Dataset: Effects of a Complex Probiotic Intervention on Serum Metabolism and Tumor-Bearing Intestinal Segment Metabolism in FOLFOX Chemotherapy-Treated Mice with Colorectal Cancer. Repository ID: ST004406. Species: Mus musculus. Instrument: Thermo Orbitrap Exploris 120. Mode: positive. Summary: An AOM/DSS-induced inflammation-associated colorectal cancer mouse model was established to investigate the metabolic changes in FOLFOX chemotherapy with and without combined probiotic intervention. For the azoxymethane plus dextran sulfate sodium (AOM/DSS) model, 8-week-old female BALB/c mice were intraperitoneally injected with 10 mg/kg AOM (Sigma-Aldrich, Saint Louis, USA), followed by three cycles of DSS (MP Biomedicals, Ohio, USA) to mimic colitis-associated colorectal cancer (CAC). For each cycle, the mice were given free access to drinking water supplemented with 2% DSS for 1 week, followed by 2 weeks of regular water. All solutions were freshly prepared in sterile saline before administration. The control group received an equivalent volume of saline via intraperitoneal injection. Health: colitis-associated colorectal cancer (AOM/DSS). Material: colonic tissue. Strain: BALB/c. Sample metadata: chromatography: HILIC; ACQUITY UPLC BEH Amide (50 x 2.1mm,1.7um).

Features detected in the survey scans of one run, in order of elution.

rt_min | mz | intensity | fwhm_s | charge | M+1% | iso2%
1.95 | 504.306 | 3.6e6 | 5 | 1 | 31 | -
1.95 | 559.151 | 2.8e6 | 11 | - | - | -
1.95 | 516.305 | 2.3e6 | 3 | 1 | 25 | -
1.95 | 520.282 | 2.1e6 | 4 | 1 | 26 | -
1.95 | 959.604 | 2.0e6 | 3 | - | - | -
1.95 | 532.279 | 1.8e6 | 3 | - | - | -
1.95 | 267.133 | 1.8e6 | 3 | - | - | -
1.95 | 973.624 | 1.7e6 | 3 | 1 | 46 | -
1.95 | 492.309 | 1.0e6 | 2 | - | - | -
1.95 | 428.336 | 6.9e5 | 2 | - | - | -
1.95 | 116.107 | 3.9e5 | 7 | - | - | -
1.96 | 933.589 | 2.4e6 | 3 | - | - | -
1.96 | 935.603 | 2.4e6 | 3 | - | - | -
1.96 | 285.082 | 1.7e6 | 4 | - | - | -
1.96 | 377.145 | 1.5e6 | 3 | - | - | -
1.96 | 170.117 | 1.4e6 | 4 | - | - | -
1.96 | 247.115 | 1.3e6 | 3 | - | - | -
1.96 | 138.054 | 1.3e6 | 4 | - | - | -
1.96 | 188.128 | 9.0e5 | 7 | - | - | -
1.96 | 544.315 | 4.6e5 | 3 | - | - | -
1.96 | 111.092 | 2.8e5 | 23 | - | - | -
1.97 | 436.282 | 1.7e6 | 3 | 1 | 31 | -
1.97 | 313.274 | 9.6e5 | 3 | - | - | -
1.97 | 395.290 | 8.6e5 | 3 | - | - | -
1.97 | 381.310 | 8.1e5 | 3 | - | - | -
1.97 | 744.355 | 7.7e5 | 3 | - | - | -
1.97 | 120.102 | 7.5e5 | 14 | - | - | -
1.97 | 137.039 | 6.1e5 | 5 | - | - | -
1.97 | 624.460 | 4.9e5 | 3 | - | - | -
1.97 | 327.141 | 4.8e5 | 11 | - | - | -
1.97 | 586.385 | 4.6e5 | 3 | - | - | -
1.97 | 811.603 | 4.0e5 | 7 | - | - | -
1.97 | 785.587 | 3.3e5 | 6 | - | - | -
1.97 | 479.334 | 3.3e5 | 3 | - | - | -
1.97 | 788.613 | 2.8e5 | 3 | - | - | -
1.98 | 492.249 | 3.2e6 | 3 | 1 | 25 | -
1.98 | 584.371 | 2.8e6 | 3 | 1 | 38 | -
1.98 | 935.648 | 2.4e6 | 3 | - | - | -
1.98 | 919.614 | 2.4e6 | 3 | 1 | 45 | 17
1.98 | 490.291 | 2.4e6 | 3 | 1 | 19 | -
1.98 | 734.410 | 2.3e6 | 3 | 1 | 42 | 29
1.98 | 380.131 | 1.3e6 | 9 | - | - | -
1.98 | 379.295 | 1.2e6 | 3 | 1 | 20 | -
1.98 | 518.299 | 1.1e6 | 7 | - | - | -
1.98 | 560.336 | 9.2e5 | 3 | 1 | 44 | -
1.98 | 540.364 | 8.3e5 | 3 | - | - | -
1.98 | 285.071 | 8.1e5 | 5 | - | - | -
1.98 | 720.358 | 8.1e5 | 3 | - | - | -
1.98 | 737.579 | 6.1e5 | 3 | - | - | -
1.98 | 212.091 | 5.4e5 | 5 | - | - | -
1.98 | 130.159 | 3.5e5 | 23 | - | - | -
1.98 | 315.134 | 3.5e5 | 4 | - | - | -
1.98 | 423.285 | 2.7e5 | 5 | - | - | -
1.98 | 287.086 | 2.6e5 | 3 | - | - | -
1.99 | 575.124 | 2.8e6 | 10 | 1 | 27 | 12
1.99 | 488.311 | 1.9e6 | 3 | 1 | 31 | -
1.99 | 502.326 | 1.9e6 | 3 | 1 | 30 | -
1.99 | 402.321 | 1.7e6 | 3 | 1 | 23 | -
1.99 | 490.327 | 1.5e6 | 3 | 1 | 24 | -
1.99 | 506.301 | 8.5e5 | 3 | - | - | -
1.99 | 474.259 | 7.7e5 | 3 | - | - | -
1.99 | 315.109 | 4.2e5 | 21 | - | - | -
1.99 | 893.598 | 3.9e5 | 3 | - | - | -
1.99 | 210.110 | 3.2e5 | 5 | - | - | -
1.99 | 808.585 | 2.9e5 | 6 | - | - | -
1.99 | 448.377 | 2.7e5 | 3 | - | - | -
2.00 | 174.098 | 1.9e6 | 4 | - | - | -
2.00 | 288.217 | 1.2e6 | 3 | - | - | -
2.00 | 357.117 | 5.2e5 | 3 | - | - | -
2.00 | 174.103 | 3.1e5 | 9 | - | - | -
2.00 | 241.154 | 2.9e5 | 8 | - | - | -
2.00 | 358.258 | 2.8e5 | 3 | - | - | -
2.02 | 196.080 | 2.9e6 | 4 | - | - | -
2.02 | 462.296 | 2.8e6 | 3 | 1 | 23 | -
2.02 | 476.311 | 1.6e6 | 3 | 1 | 26 | -
2.02 | 478.269 | 1.6e6 | 3 | - | - | -
2.02 | 404.142 | 1.5e6 | 9 | 1 | 19 | -
2.02 | 708.394 | 1.5e6 | 3 | 1 | 33 | -
2.02 | 212.054 | 1.2e6 | 5 | - | - | -
2.02 | 426.261 | 1.0e6 | 3 | - | - | -
2.02 | 492.284 | 8.6e5 | 3 | - | - | -
2.02 | 128.143 | 7.9e5 | 23 | - | - | -
2.02 | 314.146 | 7.5e5 | 14 | - | - | -
2.02 | 289.150 | 7.1e5 | 4 | - | - | -
2.02 | 554.418 | 4.8e5 | 3 | - | - | -
2.02 | 422.303 | 4.1e5 | 3 | - | - | -
2.02 | 402.206 | 3.6e5 | 5 | - | - | -
2.02 | 479.229 | 3.0e5 | 7 | - | - | -
2.02 | 382.147 | 2.9e5 | 9 | - | - | -
2.02 | 182.081 | 2.9e5 | 5 | - | - | -
2.02 | 377.280 | 2.9e5 | 5 | - | - | -
2.02 | 195.088 | 2.8e5 | 5 | - | - | -
2.02 | 341.143 | 2.8e5 | 3 | - | - | -
2.03 | 198.062 | 1.0e6 | 4 | - | - | -
2.03 | 127.098 | 9.3e5 | 6 | - | - | -
2.03 | 168.077 | 4.6e5 | 4 | - | - | -
2.03 | 181.133 | 3.5e5 | 20 | - | - | -
2.03 | 158.012 | 3.1e5 | 7 | - | - | -
2.03 | 552.402 | 2.6e5 | 3 | - | - | -
2.04 | 181.028 | 1.8e6 | 9 | - | - | -
2.04 | 426.298 | 1.6e6 | 3 | 1 | 20 | -
2.04 | 332.218 | 1.0e6 | 7 | 1 | 16 | -
2.04 | 186.112 | 9.1e5 | 5 | - | - | -
2.04 | 217.118 | 7.5e5 | 4 | - | - | -
2.04 | 118.032 | 7.0e5 | 17 | - | - | -
2.04 | 142.035 | 4.1e5 | 8 | - | - | -
2.04 | 199.001 | 4.0e5 | 8 | - | - | -
2.04 | 172.083 | 3.4e5 | 5 | - | - | -
2.04 | 343.102 | 2.8e5 | 5 | - | - | -
2.04 | 374.229 | 2.8e5 | 3 | - | - | -
2.04 | 316.042 | 2.8e5 | 15 | - | - | -
2.04 | 214.118 | 2.6e5 | 15 | - | - | -
2.04 | 332.145 | 2.6e5 | 4 | - | - | -
2.05 | 258.108 | 1.4e6 | 3 | - | - | -
2.05 | 286.201 | 6.0e5 | 5 | - | - | -
2.05 | 302.207 | 5.1e5 | 3 | - | - | -
2.05 | 526.189 | 4.4e5 | 3 | - | - | -
2.05 | 392.022 | 4.0e5 | 9 | - | - | -
2.05 | 125.082 | 3.0e5 | 22 | - | - | -
2.05 | 199.999 | 2.8e5 | 7 | - | - | -
2.05 | 369.152 | 2.7e5 | 3 | - | - | -
2.06 | 412.282 | 9.4e5 | 3 | - | - | -
2.06 | 374.290 | 6.5e5 | 3 | - | - | -
2.06 | 102.102 | 4.0e5 | 3 | - | - | -
2.06 | 512.372 | 3.3e5 | 3 | - | - | -
2.06 | 162.066 | 3.2e5 | 20 | - | - | -
2.06 | 256.129 | 2.6e5 | 23 | - | - | -
2.07 | 385.343 | 8.0e5 | 3 | 1 | 25 | -
2.07 | 562.349 | 3.5e5 | 3 | - | - | -
2.07 | 376.048 | 3.2e5 | 9 | - | - | -
2.08 | 288.192 | 3.5e6 | 3 | 1 | 14 | -
2.08 | 344.243 | 7.4e5 | 3 | - | - | -
2.08 | 70.029 | 6.2e5 | 15 | - | - | -
2.08 | 326.148 | 5.5e5 | 3 | - | - | -
2.08 | 88.051 | 3.8e5 | 22 | - | - | -
2.08 | 541.339 | 3.6e5 | 3 | - | - | -
2.08 | 312.139 | 3.4e5 | 4 | - | - | -
2.08 | 382.259 | 2.8e5 | 3 | - | - | -
2.08 | 169.133 | 2.8e5 | 7 | - | - | -
2.08 | 257.074 | 2.7e5 | 4 | - | - | -
2.09 | 383.327 | 2.7e6 | 3 | 1 | 22 | -
2.09 | 274.201 | 1.1e6 | 3 | 1 | 14 | -
2.09 | 310.174 | 5.9e5 | 3 | - | - | -
2.09 | 199.108 | 4.3e5 | 7 | - | - | -
2.09 | 457.204 | 4.2e5 | 3 | - | - | -
2.09 | 113.071 | 4.1e5 | 22 | - | - | -
2.09 | 273.048 | 4.1e5 | 5 | - | - | -
2.09 | 88.087 | 4.0e5 | 6 | - | - | -
2.09 | 365.316 | 3.0e5 | 3 | - | - | -
2.10 | 281.150 | 2.6e6 | 3 | 1 | 16 | -
2.10 | 349.097 | 2.5e6 | 3 | 1 | 15 | -
2.10 | 108.055 | 2.2e6 | 15 | 1 | 6 | -
2.10 | 426.322 | 9.9e5 | 4 | 1 | 24 | -
2.10 | 298.114 | 8.9e5 | 3 | - | - | -
2.10 | 393.225 | 8.7e5 | 7 | 1 | 21 | -
2.10 | 171.149 | 7.5e5 | 77 | - | - | -
2.10 | 316.309 | 6.6e5 | 2 | - | - | -
2.10 | 166.072 | 5.4e5 | 4 | - | - | -
2.10 | 129.066 | 5.4e5 | 19 | - | - | -
2.10 | 190.012 | 5.0e5 | 4 | - | - | -
2.10 | 174.039 | 4.9e5 | 4 | - | - | -
2.10 | 335.222 | 4.7e5 | 8 | - | - | -
2.10 | 116.070 | 4.6e5 | 36 | - | - | -
2.10 | 97.040 | 4.4e5 | 17 | - | - | -
2.10 | 87.055 | 4.2e5 | 21 | - | - | -
2.10 | 341.243 | 3.6e5 | 3 | - | - | -
2.10 | 409.199 | 3.6e5 | 3 | - | - | -
2.10 | 103.131 | 2.9e5 | 14 | - | - | -
2.10 | 336.071 | 2.9e5 | 4 | - | - | -
2.10 | 345.177 | 2.9e5 | 8 | - | - | -
2.10 | 367.159 | 2.7e5 | 6 | - | - | -
2.10 | 317.211 | 2.6e5 | 7 | - | - | -
2.10 | 123.055 | 2.6e5 | 21 | - | - | -
2.12 | 152.057 | 3.4e6 | 5 | 1 | 6 | -
2.12 | 267.134 | 2.3e6 | 3 | - | - | -
2.12 | 293.059 | 1.3e6 | 4 | 1 | 11 | -
2.12 | 342.239 | 8.9e5 | 5 | 1 | 20 | -
2.12 | 146.092 | 5.9e5 | 5 | - | - | -
2.12 | 148.039 | 5.2e5 | 17 | - | - | -
2.12 | 192.123 | 5.1e5 | 7 | - | - | -
2.12 | 261.127 | 4.9e5 | 3 | 1 | 18 | -
2.12 | 113.046 | 4.4e5 | 11 | - | - | -
2.12 | 331.015 | 4.0e5 | 3 | - | - | -
2.12 | 306.146 | 3.2e5 | 4 | - | - | -
2.12 | 315.041 | 3.0e5 | 3 | - | - | -
2.12 | 112.058 | 2.7e5 | 13 | - | - | -
2.13 | 498.320 | 1.0e6 | 3 | - | - | -
2.13 | 381.311 | 8.2e5 | 3 | - | - | -
2.13 | 107.049 | 7.4e5 | 20 | - | - | -
2.13 | 268.104 | 7.0e5 | 5 | - | - | -
2.13 | 168.065 | 6.0e5 | 9 | - | - | -
2.13 | 306.060 | 5.6e5 | 3 | - | - | -
2.13 | 315.081 | 4.4e5 | 5 | - | - | -
2.13 | 110.071 | 3.7e5 | 22 | - | - | -
2.14 | 200.128 | 9.6e5 | 11 | 1 | 11 | -
2.14 | 332.164 | 8.2e5 | 4 | - | - | -
2.14 | 290.086 | 4.3e5 | 4 | - | - | -
2.14 | 362.207 | 3.6e5 | 4 | - | - | -
2.14 | 150.055 | 3.5e5 | 8 | - | - | -
2.14 | 359.327 | 3.3e5 | 3 | - | - | -
